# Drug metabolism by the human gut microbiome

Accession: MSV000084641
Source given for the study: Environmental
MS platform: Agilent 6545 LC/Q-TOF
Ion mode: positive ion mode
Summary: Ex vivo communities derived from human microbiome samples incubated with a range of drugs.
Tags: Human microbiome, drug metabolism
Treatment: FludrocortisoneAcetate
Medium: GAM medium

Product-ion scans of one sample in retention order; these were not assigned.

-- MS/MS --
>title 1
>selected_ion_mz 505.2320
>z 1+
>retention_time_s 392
#m/z, rel_int
249.0900, 100.00
250.0933, 2.31
267.1003, 10.35
277.0855, 3.73
295.0952, 85.99

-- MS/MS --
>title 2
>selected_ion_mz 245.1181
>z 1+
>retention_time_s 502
#m/z, rel_int
103.0536, 26.64
104.0479, 2.59
112.0268, 3.29
115.0532, 67.77
116.0497, 4.91
118.0626, 2.36
120.0794, 34.33
121.0720, 2.60
125.0706, 4.59
128.0456, 2.71
140.0481, 86.77
141.0530, 5.61
142.0643, 7.86
144.0795, 2.20
153.0645, 11.69
154.0732, 15.69
165.0428, 2.12
166.0504, 2.06
167.0590, 100.00
167.1142, 2.30
168.0614, 2.50
170.0847, 3.07
172.1086, 3.63
204.0815, 3.08
217.0892, 8.92
228.0797, 2.54
243.0906, 5.60

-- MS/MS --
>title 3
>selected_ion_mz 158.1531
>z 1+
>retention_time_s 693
#m/z, rel_int
102.0407, 14.47
103.0483, 25.76
105.0035, 4.83
115.0475, 21.61
117.0674, 100.00
117.1127, 4.30
117.1241, 2.69
130.0698, 73.44
141.9008, 4.29
144.0432, 3.77

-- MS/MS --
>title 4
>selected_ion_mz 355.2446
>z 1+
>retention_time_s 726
#m/z, rel_int
101.0579, 92.72
103.0534, 100.00
105.0673, 89.94
111.0231, 75.39
121.0626, 71.39
125.0913, 30.96
129.1001, 63.38
130.0661, 69.34
137.0445, 26.71
140.9137, 37.43
143.0745, 68.80
144.0613, 51.76
147.0856, 33.18
151.1134, 27.64
154.1256, 52.98
165.0739, 30.30
166.0642, 83.74
168.0768, 31.37
169.1161, 40.31
182.8828, 44.14
183.1060, 43.60
194.0788, 50.68
196.8864, 46.66
203.0676, 99.85
221.1066, 25.88
295.0619, 27.20
310.0921, 41.06
311.0600, 39.62

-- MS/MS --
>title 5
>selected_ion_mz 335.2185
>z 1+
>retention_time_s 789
#m/z, rel_int
105.0368, 90.43
105.9832, 92.43
108.0668, 47.02
119.0829, 26.81
125.0792, 53.47
130.0826, 100.00
135.0820, 60.16
136.0766, 59.13
142.0719, 49.54
144.0429, 76.76
153.0843, 27.17
154.0648, 69.43
163.0502, 26.51
179.0573, 29.42
179.1174, 65.82
180.0499, 48.63
181.0774, 63.72
182.1226, 42.75
199.0906, 27.56
248.0406, 23.97
248.1010, 88.48
251.1695, 72.80
257.1242, 46.58
291.2380, 26.56
304.9480, 35.06
305.0947, 21.58
317.0380, 55.71
324.2188, 42.82

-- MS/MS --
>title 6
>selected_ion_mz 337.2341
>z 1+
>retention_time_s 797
#m/z, rel_int
107.0862, 32.71
108.0558, 62.16
110.0997, 49.27
111.1081, 21.04
119.0089, 29.83
119.0876, 63.57
123.0789, 42.77
128.9840, 37.28
130.0624, 59.86
133.0952, 42.75
135.1134, 100.00
136.0971, 38.92
151.0567, 40.70
158.0542, 34.94
161.0844, 65.14
177.0906, 38.48
183.1124, 24.22
193.1244, 31.45
195.1189, 52.88
199.1281, 25.68
206.9676, 22.38
210.0986, 48.95
214.1108, 43.36
237.2341, 55.76
249.2206, 30.57
279.0386, 61.72
283.1200, 26.56
320.0715, 62.21

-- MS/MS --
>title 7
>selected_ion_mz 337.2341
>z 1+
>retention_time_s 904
#m/z, rel_int
105.0320, 12.37
105.0631, 47.09
105.0969, 4.23
108.0865, 54.54
108.1176, 3.27
119.0840, 100.00
119.1319, 4.53
124.1080, 16.05
125.1061, 2.75
135.1138, 63.57
147.1120, 46.14
154.0796, 53.52
154.1135, 5.82
167.0555, 38.28
168.1364, 25.90
175.0791, 16.35
176.0559, 43.38
184.1104, 40.31
195.1088, 12.07
197.2353, 3.27
206.0837, 18.70
251.0909, 23.73
252.0573, 39.79
274.0756, 14.37
280.0945, 28.47
289.9952, 10.62
307.1018, 29.79
307.1322, 6.27

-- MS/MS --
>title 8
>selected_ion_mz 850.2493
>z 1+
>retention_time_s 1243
#m/z, rel_int
147.0647, 12.32
149.0443, 2.41
207.0312, 8.87
221.0835, 6.19
223.0623, 18.96
266.9978, 30.83
281.0502, 41.87
297.0816, 3.38
341.0169, 50.93
342.0166, 3.01
355.0688, 100.00
356.0693, 6.07
371.0997, 9.47
415.0353, 4.16
429.0864, 13.83

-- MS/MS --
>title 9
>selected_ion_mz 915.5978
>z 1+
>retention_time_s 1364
#m/z, rel_int
515.2434, 2.18
531.2363, 14.70
559.2311, 9.65
577.2791, 10.96
590.2494, 3.03
591.2579, 100.00
592.2596, 7.31
636.2917, 4.47
637.2979, 18.76
869.5529, 6.89
915.5950, 6.21
